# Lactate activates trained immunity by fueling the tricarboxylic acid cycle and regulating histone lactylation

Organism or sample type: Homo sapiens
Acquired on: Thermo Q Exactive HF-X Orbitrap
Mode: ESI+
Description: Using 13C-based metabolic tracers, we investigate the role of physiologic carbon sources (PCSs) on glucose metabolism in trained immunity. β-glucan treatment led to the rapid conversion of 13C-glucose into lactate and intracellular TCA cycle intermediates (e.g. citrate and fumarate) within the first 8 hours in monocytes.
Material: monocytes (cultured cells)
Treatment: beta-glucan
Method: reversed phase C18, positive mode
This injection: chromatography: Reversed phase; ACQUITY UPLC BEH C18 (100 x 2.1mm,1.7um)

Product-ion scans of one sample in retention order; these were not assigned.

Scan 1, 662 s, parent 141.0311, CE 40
55.9347 : 3
55.9456 : 16
56.9425 : 20
71.9402 : 7
72.9372 : 32
78.9944 : 8
90.9477 : 19
108.9584 : 7
112.9668 : 14
113.9638 : 35
116.9719 : 6
117.9457 : 8
127.0155 : 100
130.9773 : 10
131.9743 : 36
132.9589 : 3
135.9564 : 19
141.0312 : 43

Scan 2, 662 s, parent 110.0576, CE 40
78.9944 : 27
82.0652 : 14
86.9928 : 12
100.0244 : 44
105.0033 : 86
110.0601 : 100

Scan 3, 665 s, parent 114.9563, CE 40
55.0544 : 82
69.0699 : 100
73.0646 : 66
87.0441 : 50

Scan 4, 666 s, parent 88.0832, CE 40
55.9456 : 22
56.0579 : 100

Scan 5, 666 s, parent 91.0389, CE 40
57.9350 : 32
58.9182 : 3
58.9429 : 13
59.9305 : 100
60.9383 : 39
65.0388 : 10
74.9355 : 4
75.0923 : 3
75.9454 : 17
77.9409 : 40
88.0043 : 13
89.0021 : 7
91.0391 : 59

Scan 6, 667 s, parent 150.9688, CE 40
67.0543 : 42
70.0652 : 89
81.0698 : 70
88.0758 : 100
89.0597 : 34
91.0543 : 39
105.0699 : 61
109.0649 : 78
122.9742 : 41
123.0804 : 96
132.1021 : 99
133.1055 : 93

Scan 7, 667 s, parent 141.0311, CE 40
55.9346 : 5
55.9456 : 21
56.9425 : 22
71.9403 : 9
72.9372 : 42
78.9944 : 6
90.9477 : 26
108.9584 : 9
112.9668 : 18
113.9637 : 46
116.9719 : 8
117.9459 : 9
127.0155 : 100
130.9774 : 14
131.9743 : 48
132.9587 : 3
135.9564 : 22
141.0312 : 45

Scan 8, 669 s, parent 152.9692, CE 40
69.0699 : 71
79.0543 : 87
81.0699 : 60
83.0492 : 100
91.0544 : 48
93.0699 : 78
97.0648 : 67
107.0854 : 45
109.0318 : 51
109.1014 : 30
111.0804 : 34
133.0490 : 28
135.0552 : 28
135.0807 : 35
135.1169 : 44
139.0423 : 47
143.0236 : 29
150.8513 : 29

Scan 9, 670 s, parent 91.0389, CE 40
57.9351 : 34
58.9428 : 18
59.9304 : 100
60.9383 : 41
65.0387 : 10
75.9454 : 19
77.9409 : 38
88.0042 : 13
89.0019 : 5
91.0390 : 52

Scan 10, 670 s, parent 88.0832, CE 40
55.0545 : 28
56.0579 : 100

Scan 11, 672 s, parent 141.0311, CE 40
55.9346 : 3
55.9456 : 18
56.9425 : 20
71.9403 : 6
72.9372 : 32
78.9945 : 7
90.9477 : 20
108.9583 : 10
112.9668 : 14
113.9637 : 39
116.9718 : 6
117.9457 : 8
127.0155 : 100
130.9774 : 13
131.9743 : 39
132.9588 : 3
135.9564 : 18
141.0312 : 42

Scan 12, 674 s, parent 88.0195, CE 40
56.0579 : 100

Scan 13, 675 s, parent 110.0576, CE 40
68.9824 : 8
78.9943 : 25
82.0651 : 16
86.9926 : 18
88.9465 : 5
100.0243 : 38
105.0034 : 100
110.0601 : 95

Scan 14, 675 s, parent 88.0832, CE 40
55.0544 : 33
56.0579 : 100
56.9424 : 36

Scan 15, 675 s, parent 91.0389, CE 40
57.9351 : 39
58.9414 : 4
58.9428 : 18
59.9305 : 100
60.9383 : 38
65.0388 : 12
66.0357 : 3
75.9454 : 21
77.9408 : 47
88.0043 : 12
91.0390 : 63

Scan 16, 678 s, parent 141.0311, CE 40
55.9346 : 3
55.9456 : 19
56.9425 : 16
71.9402 : 6
72.9371 : 30
78.9944 : 7
90.9477 : 24
108.9584 : 9
112.9668 : 13
113.9637 : 36
116.9719 : 5
117.9456 : 8
127.0155 : 100
130.9774 : 15
131.9743 : 41
132.9588 : 3
135.9564 : 18
141.0312 : 45

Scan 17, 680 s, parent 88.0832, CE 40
56.0498 : 26
56.0578 : 100

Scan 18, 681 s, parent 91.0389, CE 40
57.9350 : 36
58.9414 : 3
58.9428 : 15
59.9305 : 100
60.9383 : 43
65.0388 : 12
75.9454 : 21
77.9408 : 52
88.0043 : 8
89.0021 : 4
91.0390 : 57

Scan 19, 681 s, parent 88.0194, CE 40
55.0545 : 26
56.0578 : 100

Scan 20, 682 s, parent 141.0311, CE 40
55.9347 : 3
55.9456 : 19
56.9425 : 18
71.9403 : 8
72.9372 : 28
78.9944 : 7
90.9477 : 22
108.9584 : 9
112.9668 : 16
113.9637 : 39
116.9719 : 6
117.9458 : 8
127.0155 : 100
130.9774 : 16
131.9743 : 48
132.9588 : 4
135.9564 : 20
141.0312 : 49

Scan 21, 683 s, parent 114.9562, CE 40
52.9826 : 62
59.0493 : 77
70.0652 : 100
70.9197 : 74
73.0647 : 98

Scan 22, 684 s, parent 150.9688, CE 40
66.0731 : 46
69.9461 : 47
70.0652 : 92
81.0700 : 88
88.0757 : 66
93.0697 : 53
95.0490 : 52
100.8545 : 45
105.0699 : 77
107.0857 : 51
109.0650 : 60
122.9740 : 90
123.0804 : 52
132.1020 : 87
133.1054 : 100
147.0060 : 52

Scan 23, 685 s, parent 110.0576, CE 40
65.0192 : 11
66.9487 : 11
76.0244 : 10
82.0652 : 15
86.9928 : 25
100.0243 : 49
105.0034 : 100
110.0599 : 52

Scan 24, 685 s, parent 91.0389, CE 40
57.9350 : 23
59.9305 : 73
60.9382 : 22
62.0475 : 6
65.0387 : 7
68.0590 : 5
75.9454 : 8
77.9408 : 22
88.0042 : 30
91.0390 : 100

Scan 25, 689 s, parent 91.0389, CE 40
57.9350 : 34
58.9429 : 15
59.9304 : 91
60.9383 : 40
65.0387 : 16
72.9260 : 5
75.9453 : 21
77.9408 : 40
88.0043 : 19
89.0020 : 10
91.0389 : 100

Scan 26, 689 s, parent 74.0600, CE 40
56.0497 : 14
56.0578 : 12
57.0337 : 2
57.0450 : 2
74.0600 : 100

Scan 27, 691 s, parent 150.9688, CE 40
67.0543 : 35
70.0652 : 44
79.0541 : 44
81.0698 : 100
88.0757 : 60
89.0596 : 39
91.0542 : 54
93.0700 : 58
95.0492 : 67
95.0855 : 61
105.0699 : 62
107.0854 : 51
109.0648 : 82
122.9737 : 59
123.0804 : 59
132.1019 : 88
133.1003 : 44
133.1055 : 57

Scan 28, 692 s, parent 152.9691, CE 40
62.9810 : 29
69.0700 : 28
74.0766 : 29
79.0543 : 100
81.0701 : 38
83.0491 : 87
91.0542 : 42
93.0700 : 55
97.0648 : 62
106.9862 : 30
107.0856 : 55
109.0317 : 66
111.0442 : 31
111.0806 : 36
112.9527 : 25
135.1173 : 32
139.0421 : 78

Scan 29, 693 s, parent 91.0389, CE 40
57.9350 : 33
58.9428 : 13
59.9304 : 100
60.9383 : 35
65.0387 : 17
75.9453 : 19
77.9408 : 46
78.9486 : 5
88.0042 : 21
89.0019 : 8
91.0390 : 89

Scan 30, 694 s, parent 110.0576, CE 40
78.9943 : 24
82.0650 : 20
84.0406 : 7
86.9927 : 23
94.0192 : 8
100.0243 : 37
105.0033 : 100
110.0600 : 75
